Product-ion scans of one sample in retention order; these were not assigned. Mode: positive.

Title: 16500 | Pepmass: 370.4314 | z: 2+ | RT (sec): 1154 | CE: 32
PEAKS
322.9517; 100
304.9410; 79
202.8740; 51
310.9320; 50
311.2945; 42
218.8676; 30
324.9490; 27
220.8842; 25
335.3907; 19
292.9233; 18

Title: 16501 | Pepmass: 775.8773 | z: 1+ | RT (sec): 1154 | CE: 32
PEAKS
184.0749; 100
439.9182; 58
113.1075; 28
80.9485; 20
380.7479; 18
120.9642; 17
72.9363; 16
356.0430; 15

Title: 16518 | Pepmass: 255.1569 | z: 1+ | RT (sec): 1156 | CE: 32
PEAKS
87.0805; 100
212.8790; 48
76.9333; 37
80.9480; 34
241.0374; 32
196.9575; 23
216.8924; 22
209.0159; 21
84.9598; 21
230.8895; 21

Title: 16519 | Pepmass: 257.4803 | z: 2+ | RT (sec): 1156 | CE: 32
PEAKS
210.9721; 100
180.9615; 76
196.9567; 67
125.0269; 38
194.9766; 32
224.9904; 32
202.8853; 30
218.8821; 26
217.8838; 24
80.9479; 21

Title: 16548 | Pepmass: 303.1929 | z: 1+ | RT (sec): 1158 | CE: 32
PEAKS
218.8902; 100
274.9087; 100
303.1892; 79
216.8748; 79
244.8893; 72
200.8799; 71
275.8475; 48
257.8401; 46
274.8520; 42
232.8908; 39

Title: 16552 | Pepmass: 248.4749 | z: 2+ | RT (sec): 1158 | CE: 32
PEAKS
227.4516; 100
188.0218; 55
236.4569; 47
146.9741; 43
220.4438; 40
159.0662; 38
227.9513; 35
189.0067; 26
289.9161; 26
147.9906; 26

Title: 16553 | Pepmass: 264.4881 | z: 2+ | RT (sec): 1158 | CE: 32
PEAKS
227.4515; 100
236.4568; 46
234.4591; 46
227.9522; 30
220.4441; 21
243.4652; 20
146.9749; 19
236.9565; 16
289.9184; 15
234.9601; 15

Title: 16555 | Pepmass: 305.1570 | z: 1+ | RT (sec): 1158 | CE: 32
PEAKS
305.1578; 100
220.8840; 84
218.8681; 60
202.8732; 51
290.9627; 23
219.8748; 22
201.8655; 22
67.9350; 21
203.8799; 16
234.8992; 13

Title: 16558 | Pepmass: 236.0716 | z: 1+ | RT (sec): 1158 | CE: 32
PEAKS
107.9616; 100
174.0064; 81
176.0225; 37
125.9722; 36
175.9975; 22
108.9597; 22
106.9640; 20
221.9520; 17
208.0514; 16
51.9402; 15

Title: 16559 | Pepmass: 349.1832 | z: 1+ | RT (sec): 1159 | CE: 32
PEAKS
349.1829; 100
320.9600; 10
272.9810; 7
302.9464; 7
200.8798; 5
218.8923; 5
216.8757; 5
139.0150; 2
232.9048; 2
214.8946; 1

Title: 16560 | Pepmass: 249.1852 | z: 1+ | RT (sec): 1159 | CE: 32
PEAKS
249.1863; 100
233.1539; 10
227.9518; 5
147.9915; 4
146.9747; 3
189.0081; 3
96.9380; 3
235.0242; 2
115.0762; 2
203.0262; 2

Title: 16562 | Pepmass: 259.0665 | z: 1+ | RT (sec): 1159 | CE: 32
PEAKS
215.0405; 100
245.0509; 100
185.0294; 34
218.8680; 28
219.8760; 22
197.0295; 15
167.0215; 9
227.0518; 9
201.8658; 9
201.0251; 8

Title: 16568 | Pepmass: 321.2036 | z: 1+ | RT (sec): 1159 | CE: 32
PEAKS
206.8882; 100
306.9409; 91
222.8833; 70
204.8723; 62
188.8787; 49
220.8699; 29
288.9321; 20
218.8882; 19
70.9418; 18
84.9373; 17

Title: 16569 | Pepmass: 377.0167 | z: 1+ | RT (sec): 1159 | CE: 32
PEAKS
349.4080; 100
296.9532; 37
340.4026; 36
348.4134; 31
358.4101; 25
328.3991; 21
321.3784; 20
278.9441; 20
348.9098; 19
349.9053; 17

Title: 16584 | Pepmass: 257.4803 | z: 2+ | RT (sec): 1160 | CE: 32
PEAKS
210.9722; 100
180.9617; 77
196.9568; 71
125.0266; 44
202.8858; 42
194.9766; 40
224.9882; 35
218.8799; 34
217.8824; 31
227.4551; 21

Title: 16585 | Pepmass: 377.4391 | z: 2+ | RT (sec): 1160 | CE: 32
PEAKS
349.4083; 100
349.9087; 48
340.4005; 43
356.4180; 23
358.4147; 19
296.9547; 18
328.4011; 17
278.9426; 16
340.9015; 15
356.9161; 15

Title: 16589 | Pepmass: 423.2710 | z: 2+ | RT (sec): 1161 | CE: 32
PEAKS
506.3611; 100
184.0735; 63
340.1807; 52
86.0962; 39
80.9480; 19
507.3633; 19
413.7856; 15
391.2015; 12
190.0063; 11
163.0151; 11

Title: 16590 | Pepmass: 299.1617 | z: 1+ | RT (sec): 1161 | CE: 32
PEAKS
254.8637; 100
200.8963; 70
216.8912; 69
199.8922; 63
213.9068; 54
214.9183; 50
270.8167; 48
198.8804; 45
284.9088; 42
226.8790; 40

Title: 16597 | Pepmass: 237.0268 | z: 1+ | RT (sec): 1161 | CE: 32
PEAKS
108.9593; 100
106.9437; 53
223.0632; 43
71.0492; 21
222.9530; 18
191.0192; 17
209.0339; 14
150.9908; 12
122.9748; 12
93.9358; 11

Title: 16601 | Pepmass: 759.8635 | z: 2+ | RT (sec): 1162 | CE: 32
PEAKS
184.0735; 100
598.8912; 18
439.9151; 7
599.8942; 6
124.9999; 5
757.8710; 4
596.8987; 3
453.9272; 2
435.9199; 2

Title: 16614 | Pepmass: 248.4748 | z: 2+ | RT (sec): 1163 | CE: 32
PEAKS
227.4520; 100
220.4437; 47
188.0236; 46
236.4574; 39
159.0654; 35
146.9751; 31
227.9523; 30
147.9911; 29
289.9217; 27
234.0298; 24

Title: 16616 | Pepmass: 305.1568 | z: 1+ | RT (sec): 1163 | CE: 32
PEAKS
305.1577; 100
220.8839; 88
218.8680; 63
202.8733; 57
219.8751; 25
290.9624; 24
201.8654; 24
67.9350; 20
203.8799; 18
234.8990; 15

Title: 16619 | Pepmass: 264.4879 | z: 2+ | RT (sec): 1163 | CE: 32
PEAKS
227.4516; 100
236.4568; 47
234.4594; 44
227.9518; 37
220.4438; 25
146.9745; 18
243.4648; 16
234.9603; 15
236.9564; 13
289.9188; 13

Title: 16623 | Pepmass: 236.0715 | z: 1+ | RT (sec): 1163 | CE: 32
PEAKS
107.9616; 100
174.0058; 80
176.0220; 47
125.9719; 31
108.9593; 31
221.9549; 22
106.9639; 21
130.9432; 18
51.9403; 18
175.9967; 18

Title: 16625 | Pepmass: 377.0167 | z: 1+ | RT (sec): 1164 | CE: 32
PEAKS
349.4088; 100
348.4097; 33
340.4047; 32
296.9530; 30
358.4107; 25
328.4003; 20
278.9402; 20
202.8723; 16
356.4143; 15
321.3763; 14

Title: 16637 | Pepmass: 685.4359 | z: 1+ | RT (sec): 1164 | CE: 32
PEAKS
685.4344; 100
184.0758; 1
80.9482; 1
407.0871; 1

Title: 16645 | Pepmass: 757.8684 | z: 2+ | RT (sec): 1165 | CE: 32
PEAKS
598.8943; 100
757.8616; 57
184.0736; 34
612.9054; 33
596.8979; 30
916.8344; 30
439.9184; 27
599.8980; 21
594.8980; 18
405.8750; 17

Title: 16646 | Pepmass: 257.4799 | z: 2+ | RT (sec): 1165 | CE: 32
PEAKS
210.9726; 100
180.9616; 90
196.9566; 83
202.8866; 47
194.9768; 41
125.0266; 39
218.8801; 34
217.8813; 29
224.9876; 29
219.8786; 21

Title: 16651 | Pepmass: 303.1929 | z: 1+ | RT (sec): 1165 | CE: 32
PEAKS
218.8904; 100
274.9103; 84
244.8908; 70
216.8747; 67
200.8795; 59
274.8526; 47
275.8468; 45
256.8969; 37
232.8927; 35
257.8380; 30

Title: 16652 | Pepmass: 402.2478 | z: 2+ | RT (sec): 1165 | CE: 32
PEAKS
283.2620; 100
80.9478; 40
218.8679; 25
57.0702; 22
95.0861; 19
87.6013; 19
312.2997; 18
71.0854; 18
605.5380; 18
100.1107; 17

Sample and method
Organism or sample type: Homo sapiens
Instrument: Thermo Q Exactive HF-X Orbitrap
Preparation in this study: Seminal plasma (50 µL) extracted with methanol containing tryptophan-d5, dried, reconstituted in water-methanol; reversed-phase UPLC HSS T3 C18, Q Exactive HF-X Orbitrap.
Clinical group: low semen quality
Material: seminal plasma
Birth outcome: Not-live birth
Sample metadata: seminal quality: LSQ
Study: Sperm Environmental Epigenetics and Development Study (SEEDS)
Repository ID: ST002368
